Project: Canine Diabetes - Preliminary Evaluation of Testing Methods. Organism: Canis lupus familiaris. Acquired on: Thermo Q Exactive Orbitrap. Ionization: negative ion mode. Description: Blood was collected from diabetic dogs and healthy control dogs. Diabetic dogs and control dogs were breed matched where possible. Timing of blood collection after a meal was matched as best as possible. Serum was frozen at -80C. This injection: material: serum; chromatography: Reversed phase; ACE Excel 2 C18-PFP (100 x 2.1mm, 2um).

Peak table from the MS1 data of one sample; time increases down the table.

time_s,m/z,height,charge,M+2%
97,242.0783,3.0e5,1,-
97,288.0837,2.9e5,1,-
97,402.1152,1.3e5,-,-
97,144.0779,8.4e4,-,-
97,202.0833,6.5e4,-,-
97,278.0543,4.8e4,-,-
97,156.9156,3.3e4,-,-
98,100.9879,1.8e5,-,-
98,219.9923,5.7e4,-,-
98,158.0459,4.6e4,-,-
98,210.9721,3.9e4,-,-
98,175.9825,3.3e4,-,-
99,197.0068,1.0e5,-,-
99,85.0290,4.7e4,-,-
99,240.9965,4.7e4,-,-
99,289.8603,4.0e4,-,-
99,258.9775,3.9e4,-,-
99,248.9693,3.4e4,-,-
99,186.9780,3.1e4,-,-
99,298.9168,2.8e5,-,-
99,210.9136,4.6e4,-,-
100,257.8190,1.0e5,-,-
100,255.8220,9.5e4,-,-
100,426.8746,5.5e4,-,-
100,259.8160,4.1e4,-,-
101,197.8079,2.1e5,-,-
101,195.8109,1.8e5,-,-
101,199.8050,1.2e5,-,-
101,186.9554,9.4e4,-,-
101,283.1034,6.0e4,-,-
101,328.8867,4.4e4,-,-
101,88.9012,3.9e4,-,-
101,174.0408,3.1e4,-,-
101,184.0226,3.1e4,-,-
102,194.9274,4.1e5,-,-
102,216.9093,3.3e5,-,-
102,118.9420,3.1e5,-,-
102,222.9356,1.5e5,-,-
102,180.9125,9.8e4,-,-
102,196.9210,7.8e4,-,-
102,230.9191,6.1e4,-,-
102,267.1096,4.8e4,-,-
102,330.8696,4.0e4,-,-
102,126.0561,3.1e4,-,-
102,314.8974,2.4e5,-,-
102,154.9188,1.0e5,-,-
102,214.9503,1.0e5,-,-
102,186.9296,8.8e4,-,-
102,236.9320,7.1e4,-,-
102,97.9592,7.0e4,-,-
102,240.8749,5.3e4,-,-
102,278.8795,4.2e4,-,-
102,238.8912,3.9e4,-,-
102,336.8797,3.3e4,-,-
103,164.9474,4.1e5,-,-
103,226.9179,1.9e5,-,-
103,139.0071,1.9e5,-,-
103,270.9076,1.5e5,-,-
103,196.8848,8.7e4,-,-
103,322.8693,5.7e4,-,-
103,290.0882,4.8e4,-,-
103,203.9832,4.0e4,-,-
103,299.9173,4.0e4,-,-
103,194.9365,3.1e4,-,-
104,320.9145,9.7e4,-,-
104,248.8998,6.0e4,-,-
104,292.8896,3.4e4,-,-
104,258.0730,3.3e4,-,-
104,228.0492,3.2e4,-,-
105,88.9655,1.9e5,-,-
105,98.9642,6.0e4,-,-
105,92.9744,4.7e4,-,-
105,114.9844,3.0e4,-,-
106,218.9051,3.6e4,-,-
107,278.9799,1.1e5,-,-
107,253.0928,1.1e5,-,-
107,115.0036,7.1e4,-,-
107,354.0609,5.2e4,-,-
107,87.0450,4.0e4,-,-
108,256.0939,3.5e5,1,-
108,257.9932,2.4e5,1,-
108,206.0491,1.6e5,-,-
108,301.9829,1.2e5,-,-
108,346.0891,1.0e5,-,-
108,187.9911,6.6e4,-,-
108,309.9547,6.3e4,-,-
108,264.0103,5.1e4,-,-
108,385.0197,4.9e4,-,-
108,199.0724,3.8e4,-,-
108,351.9897,3.6e4,-,-
108,353.9447,3.5e4,-,-
109,257.0778,3.7e5,1,-
109,278.9982,3.3e5,1,-
109,166.0134,3.3e5,-,-
109,279.0596,3.1e5,1,-
109,247.9844,3.0e5,1,-
109,185.9939,2.1e5,-,-
109,286.9699,1.6e5,-,-
109,126.0198,1.5e5,-,-
109,318.0455,1.4e5,-,-
109,150.0170,1.3e5,-,-
109,168.0179,1.2e5,-,-
109,288.8767,1.1e5,-,-
109,345.9726,1.1e5,-,-
109,172.0251,1.0e5,-,-
109,164.0120,1.0e5,-,-
109,235.0084,9.6e4,-,-
109,296.0635,8.8e4,-,-
109,290.8740,8.7e4,-,-
109,226.0122,8.2e4,-,-
109,129.0324,8.1e4,-,-
109,384.9588,7.4e4,-,-
109,251.0772,6.5e4,-,-
109,341.0301,5.9e4,-,-
109,303.0217,5.2e4,-,-
109,296.9787,5.1e4,-,-
109,189.0031,5.0e4,-,-
109,271.9499,4.7e4,-,-
109,325.9806,4.2e4,-,-
109,144.0303,4.1e4,-,-
109,224.9797,3.9e4,-,-
109,273.9655,3.7e4,-,-
109,292.8713,3.2e4,-,-
109,124.0151,3.1e4,-,-
110,331.1258,1.3e5,-,-
110,285.0111,1.2e5,-,-
110,165.0055,9.7e4,-,-
110,227.9600,5.7e4,-,-
110,229.0212,4.2e4,-,-
110,260.9694,3.3e4,-,-
110,250.9831,3.2e4,-,-
110,300.0505,2.0e5,-,-
110,176.0563,1.1e5,-,-
110,238.0600,1.1e5,-,-
110,248.0886,8.3e4,-,-
110,71.0132,7.8e4,-,-
110,283.1035,6.9e4,-,-
110,220.0461,4.9e4,-,-
110,228.0181,3.8e4,-,-
110,277.9836,3.2e4,-,-
111,198.0383,9.5e4,-,-
111,231.9782,5.5e4,-,-
111,166.0277,3.6e4,-,-
112,242.0283,4.5e4,-,-
112,260.0087,4.5e4,-,-
112,114.0560,1.4e5,-,-
112,198.0772,1.3e5,-,-
112,112.0405,3.9e4,-,-
113,116.0255,4.3e4,-,-
113,310.9689,3.3e4,-,-
114,166.0508,1.4e5,-,-
114,89.0759,1.2e5,-,-
114,302.9970,1.0e5,-,-
114,111.0087,6.9e4,-,-
114,309.0167,3.6e4,-,-
114,288.9872,3.5e4,-,-
115,89.0096,2.1e5,-,-
115,88.8991,1.2e5,-,-
115,145.0618,5.9e4,-,-
115,248.8997,4.2e4,-,-
116,89.0749,1.3e5,-,-
117,199.8050,4.9e4,-,-
117,218.9944,4.4e4,-,-
117,156.9626,3.3e4,-,-
117,78.9855,3.1e4,-,-
117,247.0569,3.2e4,-,-
118,116.0352,9.3e4,-,-
118,145.0505,3.4e4,-,-
119,139.0512,6.0e4,-,-
119,173.0931,3.7e4,-,-
120,221.0543,1.6e5,-,-
120,147.0299,1.3e5,-,-
120,173.0455,9.0e4,-,-
120,278.9395,6.1e4,-,-
120,265.0440,6.0e4,-,-
120,283.0249,5.8e4,-,-
120,197.0564,4.8e4,-,-
120,211.0256,3.7e4,-,-
120,251.0771,3.4e5,1,-
120,232.9744,2.3e5,-,-
120,137.0469,1.7e5,-,-
120,203.0186,1.7e5,-,-
120,171.0079,1.4e5,-,-
120,271.0318,1.1e5,-,-
120,136.0283,9.8e4,-,-
120,341.0724,7.6e4,-,-
120,210.9724,5.2e4,-,-
120,271.0068,5.2e4,-,-
120,92.0251,4.5e4,-,-
120,289.1054,4.4e4,-,-
120,293.0137,4.3e4,-,-
120,280.9368,3.8e4,-,-
120,247.0083,3.5e4,-,-
120,173.0048,3.5e4,-,-
120,249.0239,3.2e4,-,-
121,198.9363,1.2e5,-,-
121,178.9776,5.6e4,-,-
121,153.0419,3.8e4,-,-
122,161.0091,3.7e5,1,-
122,115.0036,9.2e4,-,-
122,79.9566,4.6e4,-,-
123,255.8221,8.9e4,-,-
123,153.0322,1.4e5,-,-
123,173.0818,3.6e4,-,-
124,129.0195,1.5e5,-,-
124,257.8191,8.5e4,-,-
124,197.8081,7.4e4,-,-
124,141.0111,4.6e4,-,-
125,89.0754,1.5e5,-,-
125,250.9843,1.4e5,-,-
125,88.8986,1.1e5,-,-
125,79.9566,4.7e4,-,-
125,268.9651,3.5e4,-,-
126,141.0029,2.4e5,-,-
126,206.9943,8.3e4,-,-
126,88.9016,4.8e4,-,-
127,171.0275,3.6e5,-,-
127,215.0174,8.4e4,-,-
128,140.0106,1.8e5,-,-
128,232.9978,1.4e5,-,-
128,298.0794,5.4e4,-,-
128,276.9877,4.4e4,-,-
128,160.9987,3.9e4,-,-
128,300.9852,3.8e4,-,-
128,183.9999,1.9e5,-,-
129,292.0705,3.0e5,1,31
129,392.0945,1.7e5,-,-
129,396.1083,1.3e5,-,-
129,330.0941,1.1e5,-,-
129,285.0727,1.0e5,-,-
129,375.0679,1.0e5,-,-
129,370.0867,8.7e4,-,-
129,354.0602,7.9e4,-,-
129,374.0838,6.1e4,-,-
129,414.0768,5.6e4,-,-
129,241.0121,4.3e4,-,-
129,284.0886,3.8e4,-,-
129,304.9142,3.6e4,-,-
129,300.0833,3.5e4,-,-
129,182.9968,3.0e4,-,-
130,205.0353,8.0e4,-,-
132,216.0988,9.2e4,-,-
132,362.0843,5.8e4,-,-
132,306.0943,5.3e4,-,-
132,272.0888,3.9e5,1,-
132,188.0564,1.7e5,-,-
132,262.0598,1.5e5,-,-
132,174.0771,1.4e5,-,-
132,226.0833,1.4e5,1,-
132,198.0746,7.6e4,-,-
132,264.0571,5.7e4,-,-
132,97.0039,4.8e4,-,-
132,158.0822,4.5e4,-,-
132,328.0326,4.0e4,-,-
132,345.0576,3.4e4,-,-
132,462.2396,3.2e4,-,-
133,222.0440,1.9e5,1,-
133,260.0450,1.9e5,1,-
133,276.0174,1.7e5,1,-
133,133.0507,1.6e5,-,-
133,198.0384,1.1e5,-,-
133,88.0401,9.7e4,-,-
133,147.0663,9.2e4,-,-
133,145.0368,8.9e4,-,-
133,312.0394,6.4e4,-,-
133,274.0019,5.8e4,-,-
133,265.9887,5.6e4,-,-
133,284.0253,4.5e4,-,-
133,181.0131,4.4e4,-,-
133,170.8710,4.2e4,-,-
133,282.0095,3.8e4,-,-
133,172.8679,3.5e4,-,-
133,260.0086,3.4e4,-,-
133,255.9602,3.3e4,-,-
133,131.9986,3.3e4,-,-
133,288.9500,3.3e4,-,-
133,377.1509,3.1e4,-,-
134,242.0282,4.9e4,-,-
134,88.9014,3.9e4,-,-
134,201.1246,3.2e4,-,-
135,152.0467,1.1e5,-,-
135,129.0558,6.7e4,-,-
135,142.0509,3.5e4,-,-
135,164.8360,1.2e5,-,-
135,219.0776,9.2e4,-,-
135,206.0491,5.0e4,-,-
136,162.8391,4.2e5,-,-
137,228.9963,2.2e5,-,-
137,88.9655,2.1e5,-,-
137,185.0067,1.9e5,-,-
137,322.8978,1.7e5,-,-
137,99.0085,8.4e4,-,-
137,139.0013,6.8e4,-,-
137,206.9885,6.5e4,-,-
137,174.9775,6.4e4,-,-
137,188.0023,4.9e4,-,-
137,244.9614,4.2e4,-,-
137,233.0098,4.0e4,-,-
137,120.0294,4.0e4,-,-
137,334.9563,3.6e4,-,-
137,290.9665,3.3e4,-,-
137,204.0698,3.2e4,-,-
137,158.8468,3.1e4,-,-
138,73.0289,2.0e5,-,-
138,197.8079,5.7e4,-,-
138,160.9179,4.9e4,-,-
138,195.8109,4.4e4,-,-
138,181.0369,4.4e4,-,-
138,199.8049,3.3e4,-,-
138,299.9176,3.3e4,-,-
139,243.0485,7.2e4,-,-
139,210.9724,6.2e4,-,-
139,176.0387,4.5e4,-,-
139,332.0735,3.8e5,1,-
139,232.9979,3.7e5,1,-
139,215.0174,3.6e5,1,-
139,229.0693,2.1e5,-,-
139,160.9986,1.6e5,-,-
139,276.9877,1.6e5,-,-
139,215.0733,1.2e5,-,-
139,143.0324,9.2e4,-,-
139,291.0399,8.2e4,-,-
139,202.9641,8.1e4,-,-
139,378.0787,7.2e4,-,-
139,320.9774,6.6e4,-,-
139,239.0149,5.9e4,-,-
139,162.9954,5.5e4,-,-
139,310.0657,4.7e4,-,-
139,222.9688,4.6e4,-,-
139,193.0098,4.5e4,-,-
139,246.9562,3.8e4,-,-
139,280.0520,3.5e4,-,-
139,214.0771,3.3e4,-,-
139,297.0093,3.3e4,-,-
140,242.0782,4.3e5,1,-
140,288.0837,3.6e5,1,-
140,278.0549,1.1e5,-,-
140,346.1256,8.0e4,-,-
140,300.9854,5.2e4,-,-
140,400.0610,4.3e4,-,-
140,290.1000,3.3e4,-,-
141,255.8221,4.0e4,-,-
142,312.8952,3.3e4,-,-
143,145.0619,3.2e5,1,15
143,232.9027,2.7e5,-,-
143,102.0558,1.7e5,-,-
143,257.8191,4.2e4,-,-
143,244.9287,3.1e4,-,-
144,213.0494,4.0e4,-,-
145,89.0767,4.9e4,-,-
146,144.9229,6.4e4,-,-
146,304.9143,4.2e4,-,-
147,219.0136,9.6e4,-,-
147,263.0030,7.6e4,-,-
147,88.8991,6.4e4,-,-
147,150.0183,5.5e4,-,-
147,280.9837,4.8e4,-,-
148,201.1244,4.2e4,-,-
148,208.9847,3.7e4,-,-
148,152.0232,6.9e4,-,-
148,266.9449,6.5e4,-,-
148,187.0028,4.7e4,-,-
148,265.0190,4.6e4,-,-
148,214.0217,3.9e4,-,-
148,288.9498,3.4e4,-,-
148,252.9069,3.2e4,-,-
148,231.9554,3.1e4,-,-
149,174.0771,2.6e5,1,-
149,260.0451,2.4e5,1,-
149,148.9546,2.3e5,-,-
149,276.0174,2.1e5,1,-
149,132.9951,1.8e5,-,-
149,100.9879,1.7e5,-,-
149,210.9724,9.3e4,-,-
149,198.0746,9.2e4,-,-
149,97.0039,6.2e4,-,-
149,328.0325,5.9e4,-,-
149,164.9568,5.6e4,-,-
149,131.9986,4.9e4,-,-
149,183.0332,4.9e4,-,-
149,282.0097,4.7e4,-,-
149,190.0721,4.3e4,-,-
149,231.8947,4.2e4,-,-
149,249.0069,4.1e4,-,-
149,462.2410,3.8e4,-,-
149,377.1511,3.6e4,-,-
149,304.0351,3.5e4,-,-
150,130.0874,3.4e5,1,-
150,144.0302,1.6e5,-,-
150,129.0195,1.6e5,-,-
150,279.0357,9.8e4,-,-
150,208.9170,6.4e4,-,-
150,174.0170,6.3e4,-,-
150,175.0248,4.7e4,-,-
150,170.8709,4.2e4,-,-
150,293.0142,3.8e4,-,-
151,173.0203,1.5e5,-,-
151,146.0823,6.7e4,-,-
151,129.0306,6.2e4,-,-
151,274.0019,6.1e4,-,-
